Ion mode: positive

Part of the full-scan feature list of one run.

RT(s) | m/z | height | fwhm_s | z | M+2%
339 | 468.249 | 6.8e1 | 5 | - | -
339 | 182.991 | 1.3e1 | 5 | - | -
339 | 824.215 | 1.4e1 | 5 | - | -
340 | 112.018 | 2.4e1 | 5 | - | -
340 | 267.156 | 1.1e1 | 3 | - | -
341 | 130.974 | 6.4e1 | 4 | - | -
341 | 139.992 | 1.2e1 | 5 | - | -
341 | 128.958 | 6.3e1 | 6 | - | -
341 | 770.197 | 3.0e1 | 7 | - | -
341 | 114.967 | 1.1e1 | 5 | - | -
342 | 493.137 | 8.1e1 | 6 | - | -
342 | 154.995 | 1.5e1 | 10 | - | -
345 | 110.019 | 1.9e1 | 7 | - | -
345 | 1216.901 | 1.3e1 | 3 | - | -
346 | 984.892 | 2.1e1 | 4 | - | -
348 | 413.045 | 8.6e1 | 4 | - | -
348 | 580.154 | 9.5e1 | 5 | - | -
349 | 430.011 | 3.0e1 | 4 | - | -
351 | 111.022 | 7.0e1 | 37 | - | -
351 | 130.970 | 5.7e1 | 5 | - | -
352 | 1746.482 | 1.8e1 | 4 | - | -
352 | 113.967 | 9.1e1 | 92 | - | -
353 | 121.031 | 4.1e1 | 4 | - | -
353 | 139.046 | 7.4e1 | 5 | - | -
353 | 112.018 | 2.7e1 | 5 | - | -
354 | 832.245 | 3.9e1 | 3 | - | -
356 | 115.972 | 1.9e1 | 10 | - | -
358 | 1314.448 | 2.6e1 | 6 | - | -
359 | 570.341 | 3.8e1 | 5 | - | -
359 | 745.199 | 3.2e1 | 5 | - | -
359 | 112.013 | 2.6e1 | 4 | - | -
360 | 112.017 | 3.6e1 | 8 | - | -
361 | 110.021 | 1.9e1 | 4 | - | -
362 | 631.173 | 1.1e2 | 3 | - | -
362 | 128.957 | 6.3e1 | 17 | - | -
362 | 111.979 | 1.7e1 | 4 | - | -
363 | 128.952 | 5.7e1 | 4 | - | -
363 | 725.229 | 1.4e1 | 6 | - | -
364 | 1464.865 | 2.7e1 | 4 | - | -
364 | 115.966 | 1.4e1 | 4 | - | -
364 | 111.984 | 2.4e1 | 6 | - | -
366 | 100.516 | 1.5e1 | 6 | - | -
366 | 671.212 | 9.6e1 | 4 | - | -
366 | 997.290 | 1.1e1 | 4 | - | -
367 | 111.024 | 6.2e1 | 12 | - | -
367 | 982.743 | 1.6e1 | 5 | - | -
367 | 629.149 | 1.0e2 | 2 | - | -
367 | 331.086 | 4.9e1 | 4 | - | -
367 | 509.158 | 2.2e1 | 3 | - | -
368 | 112.012 | 4.1e1 | 4 | - | -
368 | 1124.671 | 8.1e0 | 4 | - | -
369 | 186.967 | 4.6e1 | 6 | - | -
369 | 115.971 | 2.1e1 | 5 | - | -
369 | 211.141 | 5.7e1 | 5 | - | -
369 | 817.245 | 3.5e1 | 4 | - | -
371 | 821.189 | 2.3e1 | 5 | - | -
372 | 111.982 | 2.1e1 | 5 | - | -
373 | 442.275 | 7.6e1 | 3 | - | -
373 | 659.203 | 5.9e1 | 4 | - | -
373 | 114.978 | 1.6e1 | 6 | - | -
374 | 158.006 | 8.8e0 | 3 | - | -
374 | 112.959 | 1.6e1 | 3 | - | -
375 | 112.017 | 4.2e1 | 8 | - | -
376 | 130.971 | 7.6e1 | 36 | - | -
377 | 139.990 | 2.0e1 | 10 | - | -
377 | 128.956 | 6.2e1 | 10 | - | -
378 | 415.177 | 2.5e1 | 4 | - | -
381 | 439.107 | 3.0e1 | 3 | - | -
381 | 457.117 | 8.4e1 | 3 | - | -
381 | 110.020 | 2.7e1 | 13 | - | -
381 | 169.986 | 1.9e1 | 4 | - | -
382 | 479.158 | 2.3e1 | 4 | - | -
382 | 115.968 | 2.1e1 | 4 | - | -
382 | 311.106 | 1.3e1 | 4 | - | -
382 | 475.129 | 4.0e1 | 4 | - | -
382 | 112.017 | 2.9e1 | 6 | - | -
385 | 111.021 | 8.2e1 | 37 | - | -
385 | 186.962 | 5.6e1 | 13 | - | -
385 | 111.987 | 3.2e1 | 13 | - | -
385 | 1705.564 | 1.9e1 | 4 | - | -
385 | 100.507 | 1.4e1 | 10 | - | -
385 | 149.956 | 1.1e1 | 5 | - | -
386 | 761.192 | 1.2e1 | 4 | - | -
386 | 100.510 | 1.9e1 | 7 | - | -
386 | 110.013 | 1.7e1 | 2 | - | -
387 | 141.967 | 5.8e1 | 7 | - | -
388 | 112.020 | 3.1e1 | 14 | - | -
388 | 731.245 | 1.3e1 | 4 | - | -
389 | 893.596 | 1.2e1 | 4 | - | -
390 | 895.259 | 1.9e1 | 4 | - | -
390 | 186.966 | 5.3e1 | 10 | - | -
390 | 846.461 | 1.9e1 | 5 | - | -
390 | 1137.038 | 1.2e1 | 4 | - | -
391 | 141.965 | 6.6e1 | 7 | - | -
391 | 172.002 | 2.5e1 | 5 | - | -
391 | 110.017 | 2.2e1 | 5 | - | -
391 | 117.934 | 7.1e0 | 5 | - | -
392 | 149.964 | 1.0e1 | 4 | - | -
392 | 1480.621 | 6.1e0 | 4 | - | -
393 | 100.506 | 1.8e1 | 7 | - | -
